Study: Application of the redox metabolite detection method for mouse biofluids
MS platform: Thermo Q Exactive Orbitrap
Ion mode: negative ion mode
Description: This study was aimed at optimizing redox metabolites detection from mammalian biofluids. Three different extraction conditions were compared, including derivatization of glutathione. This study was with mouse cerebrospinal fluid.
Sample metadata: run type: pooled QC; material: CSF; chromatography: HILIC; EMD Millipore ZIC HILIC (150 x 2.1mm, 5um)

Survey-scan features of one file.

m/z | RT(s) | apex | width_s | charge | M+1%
125.900 | 569 | 5.5e4 | 6 | - | -
337.090 | 569 | 4.7e4 | 9 | - | -
220.148 | 569 | 4.6e4 | 9 | - | -
277.057 | 569 | 4.2e4 | 6 | - | -
127.077 | 569 | 4.0e4 | 35 | - | -
116.960 | 569 | 3.9e4 | 41 | - | -
171.139 | 570 | 3.3e5 | 138 | - | -
103.040 | 570 | 3.9e4 | 23 | - | -
129.092 | 572 | 1.8e5 | 142 | - | -
199.025 | 572 | 6.8e4 | 26 | - | -
145.124 | 572 | 5.4e4 | 132 | - | -
166.054 | 573 | 9.7e4 | 12 | - | -
260.993 | 575 | 6.5e5 | 3 | - | -
229.987 | 575 | 5.5e5 | 5 | - | -
358.048 | 575 | 4.7e5 | 3 | - | -
186.005 | 575 | 4.6e5 | 6 | - | -
165.020 | 575 | 4.1e5 | 139 | - | -
374.043 | 575 | 3.4e5 | 3 | - | -
350.976 | 575 | 3.4e5 | 4 | - | -
110.991 | 575 | 2.9e5 | 6 | - | -
332.063 | 575 | 2.8e5 | 3 | - | -
364.992 | 575 | 2.4e5 | 3 | - | -
416.948 | 575 | 2.3e5 | 3 | - | -
393.050 | 575 | 1.7e5 | 3 | - | -
362.037 | 575 | 1.5e5 | 4 | - | -
122.991 | 575 | 1.4e5 | 6 | - | -
275.014 | 575 | 1.3e5 | 3 | - | -
365.994 | 575 | 1.2e5 | 5 | - | -
123.999 | 575 | 1.1e5 | 50 | - | -
391.035 | 575 | 1.0e5 | 5 | - | -
410.960 | 575 | 9.8e4 | 5 | - | -
362.994 | 575 | 9.7e4 | 3 | - | -
374.055 | 575 | 7.8e4 | 4 | - | -
533.060 | 575 | 7.7e4 | 3 | - | -
262.989 | 575 | 7.1e4 | 6 | - | -
441.181 | 575 | 6.3e4 | 3 | - | -
614.965 | 575 | 6.1e4 | 3 | - | -
390.050 | 575 | 6.0e4 | 4 | - | -
206.031 | 575 | 5.4e4 | 8 | - | -
304.068 | 575 | 5.3e4 | 3 | - | -
168.013 | 575 | 5.1e4 | 9 | - | -
302.053 | 575 | 4.8e4 | 3 | - | -
144.031 | 575 | 4.4e4 | 67 | - | -
326.189 | 575 | 4.4e4 | 5 | - | -
183.103 | 575 | 4.3e4 | 29 | - | -
197.021 | 575 | 4.1e4 | 12 | - | -
139.004 | 575 | 3.9e4 | 14 | - | -
295.886 | 576 | 1.6e5 | 35 | - | -
76.970 | 576 | 2.7e5 | 20 | - | -
458.904 | 576 | 1.9e5 | 33 | - | -
460.901 | 576 | 9.1e4 | 33 | - | -
277.057 | 576 | 3.9e4 | 11 | - | -
99.009 | 578 | 2.9e5 | 5 | - | -
213.982 | 578 | 1.1e5 | 38 | - | -
129.056 | 578 | 9.6e4 | 214 | - | -
133.088 | 578 | 9.1e4 | 496 | - | -
166.055 | 578 | 8.0e4 | 112 | - | -
225.100 | 578 | 8.0e4 | 11 | - | -
174.041 | 579 | 4.8e5 | 12 | - | -
100.986 | 579 | 1.9e5 | 140 | - | -
104.036 | 579 | 1.3e5 | 15 | - | -
288.918 | 579 | 7.9e4 | 43 | - | -
321.047 | 579 | 5.4e4 | 18 | - | -
134.047 | 579 | 3.7e4 | 21 | - | -
151.994 | 579 | 3.7e4 | 40 | - | -
459.907 | 581 | 4.0e4 | 20 | - | -
111.009 | 581 | 5.0e5 | 9 | - | -
257.982 | 581 | 3.4e5 | 5 | - | -
297.884 | 581 | 1.3e5 | 30 | - | -
570.999 | 581 | 1.2e5 | 5 | - | -
396.972 | 581 | 9.1e4 | 8 | - | -
259.985 | 581 | 8.8e4 | 5 | - | -
308.982 | 581 | 6.2e4 | 5 | - | -
108.043 | 581 | 4.7e4 | 12 | - | -
350.976 | 581 | 4.4e4 | 4 | - | -
258.922 | 581 | 4.0e4 | 6 | - | -
89.025 | 583 | 4.8e5 | 12 | - | -
152.060 | 583 | 2.9e5 | 14 | - | -
156.943 | 583 | 8.1e4 | 21 | - | -
140.979 | 583 | 5.0e4 | 27 | - | -
220.147 | 583 | 3.8e4 | 5 | - | -
254.016 | 584 | 6.7e4 | 15 | - | -
320.063 | 584 | 5.6e4 | 23 | - | -
146.046 | 584 | 6.1e4 | 17 | - | -
154.948 | 584 | 5.1e4 | 36 | - | -
226.997 | 584 | 4.8e4 | 17 | - | -
228.932 | 584 | 4.5e4 | 18 | - | -
213.187 | 586 | 5.8e4 | 284 | - | -
101.025 | 587 | 5.8e5 | 14 | - | -
90.971 | 587 | 1.7e5 | 65 | - | -
380.048 | 587 | 7.4e4 | 17 | 1 | 22
188.940 | 587 | 6.3e4 | 18 | - | -
108.004 | 587 | 5.3e4 | 27 | - | -
394.939 | 587 | 4.4e4 | 4 | - | -
435.079 | 588 | 3.9e4 | 9 | - | -
261.073 | 589 | 1.3e5 | 15 | 1 | 14
143.072 | 589 | 1.1e5 | 559 | - | -
122.968 | 589 | 6.3e4 | 27 | - | -
155.001 | 589 | 5.5e4 | 6 | - | -
162.961 | 589 | 3.9e4 | 21 | - | -
